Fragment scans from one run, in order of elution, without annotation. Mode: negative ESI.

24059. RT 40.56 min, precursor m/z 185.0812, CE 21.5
#m/z	intensidade
59.012	9
73.032	6
99.925	8
116.927	8
123.080	7
125.096	23
138.889	6
140.899	44
141.091	100
156.894	55
171.892	6
185.081	56

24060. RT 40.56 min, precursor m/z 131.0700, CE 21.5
#m/z	intensidade
85.064	5
87.044	26
98.938	10
99.924	30
113.925	100
131.070	14

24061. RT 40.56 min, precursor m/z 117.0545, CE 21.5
#m/z	intensidade
73.028	5
99.924	100
100.924	22

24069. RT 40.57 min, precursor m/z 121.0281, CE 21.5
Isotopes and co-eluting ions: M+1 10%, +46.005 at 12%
#m/z	intensidade
94.028	9
121.028	100

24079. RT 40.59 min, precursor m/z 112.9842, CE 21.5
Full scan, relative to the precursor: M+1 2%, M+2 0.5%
#m/z	intensidade
68.994	100
112.984	10

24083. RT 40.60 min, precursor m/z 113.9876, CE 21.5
#m/z	intensidade
68.994	84
69.998	65
97.930	100
113.988	15

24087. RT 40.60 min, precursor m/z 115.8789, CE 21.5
#m/z	intensidade
70.263	17
99.924	100
115.878	5

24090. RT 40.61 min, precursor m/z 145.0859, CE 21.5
#m/z	intensidade
83.049	3
99.924	6
100.932	82
101.932	7
115.919	100
116.920	11
116.927	4

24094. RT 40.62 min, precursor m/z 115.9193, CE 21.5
#m/z	intensidade
70.547	2
99.924	12
115.919	100

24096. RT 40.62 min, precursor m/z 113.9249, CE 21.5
#m/z	intensidade
68.994	10
69.998	10
97.930	11
110.967	1
113.925	100

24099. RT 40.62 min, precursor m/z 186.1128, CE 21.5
#m/z	intensidade
60.936	3
80.935	3
99.924	3
125.096	66
142.897	6
158.892	10
186.113	100

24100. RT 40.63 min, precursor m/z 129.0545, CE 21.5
#m/z	intensidade
84.984	51
85.028	95
99.924	100
129.055	38

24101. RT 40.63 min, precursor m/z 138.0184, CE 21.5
#m/z	intensidade
95.012	4
108.020	6
111.007	9
119.084	4
138.018	100

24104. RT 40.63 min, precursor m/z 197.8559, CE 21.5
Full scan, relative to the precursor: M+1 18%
#m/z	intensidade
50.976	3
153.091	4
165.204	3
197.856	100

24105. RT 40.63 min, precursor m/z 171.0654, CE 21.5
#m/z	intensidade
98.123	7
109.065	10
115.919	9
127.075	100
127.112	21
171.066	33

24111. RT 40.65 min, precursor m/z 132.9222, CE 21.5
#m/z	intensidade
100.932	8
115.919	100
116.920	4
132.922	20

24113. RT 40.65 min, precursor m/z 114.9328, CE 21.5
#m/z	intensidade
68.994	4
97.930	9
99.924	84
114.933	100

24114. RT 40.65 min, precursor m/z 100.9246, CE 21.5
#m/z	intensidade
70.629	7
100.925	100

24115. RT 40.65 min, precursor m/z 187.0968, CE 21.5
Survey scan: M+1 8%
#m/z	intensidade
113.925	1
125.096	52
126.099	2
142.897	3
143.897	4
158.893	3
159.893	5
169.086	2
187.097	100

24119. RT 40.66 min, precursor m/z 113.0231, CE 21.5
#m/z	intensidade
68.994	100

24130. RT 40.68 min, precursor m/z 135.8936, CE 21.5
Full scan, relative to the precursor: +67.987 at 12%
#m/z	intensidade
55.792	2
58.866	2
65.147	3
71.003	12
80.606	3
89.734	3
99.924	7
135.893	100

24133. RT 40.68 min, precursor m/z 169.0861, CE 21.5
#m/z	intensidade
71.049	7
83.049	5
97.064	5
107.050	4
123.080	5
125.059	6
125.096	100
134.894	24
169.086	47

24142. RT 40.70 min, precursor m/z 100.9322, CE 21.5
#m/z	intensidade
99.924	27
100.902	1
100.925	23
100.932	100
100.965	1

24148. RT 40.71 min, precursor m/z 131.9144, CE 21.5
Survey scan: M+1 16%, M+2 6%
#m/z	intensidade
71.033	3
99.924	6
100.932	5
115.919	100

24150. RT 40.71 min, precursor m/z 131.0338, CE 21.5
#m/z	intensidade
85.064	9
87.044	24
98.938	9
99.924	30
113.925	100
131.034	14

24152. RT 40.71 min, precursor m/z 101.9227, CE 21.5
#m/z	intensidade
99.924	100
101.923	57

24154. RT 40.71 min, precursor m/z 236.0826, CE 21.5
#m/z	intensidade
52.980	17
91.930	26
103.919	45
106.942	15
107.924	14
176.025	83
178.040	100
190.927	26
199.850	37
200.850	28
204.244	17

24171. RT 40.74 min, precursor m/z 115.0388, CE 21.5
#m/z	intensidade
68.994	4
97.930	11
99.924	100

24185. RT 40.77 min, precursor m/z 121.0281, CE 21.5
#m/z	intensidade
94.029	6
121.028	100

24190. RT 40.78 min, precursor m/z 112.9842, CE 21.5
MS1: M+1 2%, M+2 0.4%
#m/z	intensidade
68.994	100
112.984	10

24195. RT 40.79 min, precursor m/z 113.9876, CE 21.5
#m/z	intensidade
68.994	90
69.998	81
71.000	27
71.004	13
85.099	7
97.930	100
113.988	15

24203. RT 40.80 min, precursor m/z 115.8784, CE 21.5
#m/z	intensidade
70.652	12
99.924	100
115.881	5

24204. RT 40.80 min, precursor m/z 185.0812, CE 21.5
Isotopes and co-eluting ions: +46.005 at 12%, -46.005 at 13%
#m/z	intensidade
99.925	11
123.080	10
125.096	26
137.819	8
138.889	10
140.899	38
141.091	100
156.894	91
167.069	8
185.081	67

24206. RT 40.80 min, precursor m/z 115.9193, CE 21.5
#m/z	intensidade
70.547	1
99.924	10
115.919	100

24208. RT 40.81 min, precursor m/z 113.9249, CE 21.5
#m/z	intensidade
66.099	1
68.994	11
69.998	11
97.930	12
113.925	100

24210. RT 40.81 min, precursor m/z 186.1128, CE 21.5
#m/z	intensidade
125.096	70
139.888	2
142.095	2
142.897	5
143.071	2
158.892	6
186.113	100

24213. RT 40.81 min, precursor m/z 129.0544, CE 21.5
#m/z	intensidade
84.937	24
85.028	78
99.924	100
115.919	22
118.954	23
129.055	53

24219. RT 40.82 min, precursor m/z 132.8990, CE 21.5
#m/z	intensidade
100.932	8
115.919	100
116.920	4
132.899	4

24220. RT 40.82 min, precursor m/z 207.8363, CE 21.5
#m/z	intensidade
112.096	26
125.872	40
127.869	79
144.813	24
159.860	34
161.043	32
163.846	100
163.985	22
207.837	26

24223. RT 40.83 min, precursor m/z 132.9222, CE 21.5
#m/z	intensidade
100.932	9
115.919	100
116.920	5
132.922	20

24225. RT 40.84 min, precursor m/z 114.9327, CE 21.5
#m/z	intensidade
68.994	4
71.049	2
97.930	10
99.924	73
114.933	100

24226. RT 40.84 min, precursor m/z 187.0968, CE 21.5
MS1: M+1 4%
#m/z	intensidade
59.012	1
99.924	2
112.016	1
113.925	2
125.096	49
126.099	2
142.897	5
143.898	5
158.892	9
159.893	8
169.086	2
187.097	100

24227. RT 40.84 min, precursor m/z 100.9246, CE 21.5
#m/z	intensidade
99.924	31
100.925	28
100.932	100
100.967	1

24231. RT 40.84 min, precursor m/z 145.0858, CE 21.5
#m/z	intensidade
83.049	2
99.924	7
100.932	86
101.059	5
101.932	8
115.919	100
116.919	12
116.927	4

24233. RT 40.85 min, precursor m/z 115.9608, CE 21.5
#m/z	intensidade
99.924	100

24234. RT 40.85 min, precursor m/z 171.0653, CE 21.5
#m/z	intensidade
59.013	8
70.888	7
81.977	7
88.010	7
100.935	7
109.065	12
127.075	100
134.894	11
136.891	10
171.066	55

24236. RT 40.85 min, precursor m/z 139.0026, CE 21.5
#m/z	intensidade
78.957	23
111.007	90
139.003	100

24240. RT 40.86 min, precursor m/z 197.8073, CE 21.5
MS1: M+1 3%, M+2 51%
#m/z	intensidade
75.080	2
160.841	9
162.838	29
181.857	3
197.807	100

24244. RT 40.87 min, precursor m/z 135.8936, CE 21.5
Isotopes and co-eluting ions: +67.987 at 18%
#m/z	intensidade
93.033	2
99.924	8
135.893	100

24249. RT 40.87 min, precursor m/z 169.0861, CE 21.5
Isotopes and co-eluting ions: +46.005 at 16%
#m/z	intensidade
57.960	4
71.049	7
97.064	6
125.060	10
125.096	100
134.864	11
134.893	43
169.086	41

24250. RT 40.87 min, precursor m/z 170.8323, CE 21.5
#m/z	intensidade
69.945	4
99.080	4
127.075	60
170.832	100

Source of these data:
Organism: Solanum lycopersicum
Mass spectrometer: Thermo Q Exactive Plus Orbitrap
This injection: extract: isopropanol/chloroform/methanol lipid extraction; strain: Moneymaker; method: C30 reversed phase, negative mode; material: roots; treatment: control (no waterlogging); chromatography: Reversed phase; Thermo Accucore C30 (150 x 2.1mm,2.6um)
Title: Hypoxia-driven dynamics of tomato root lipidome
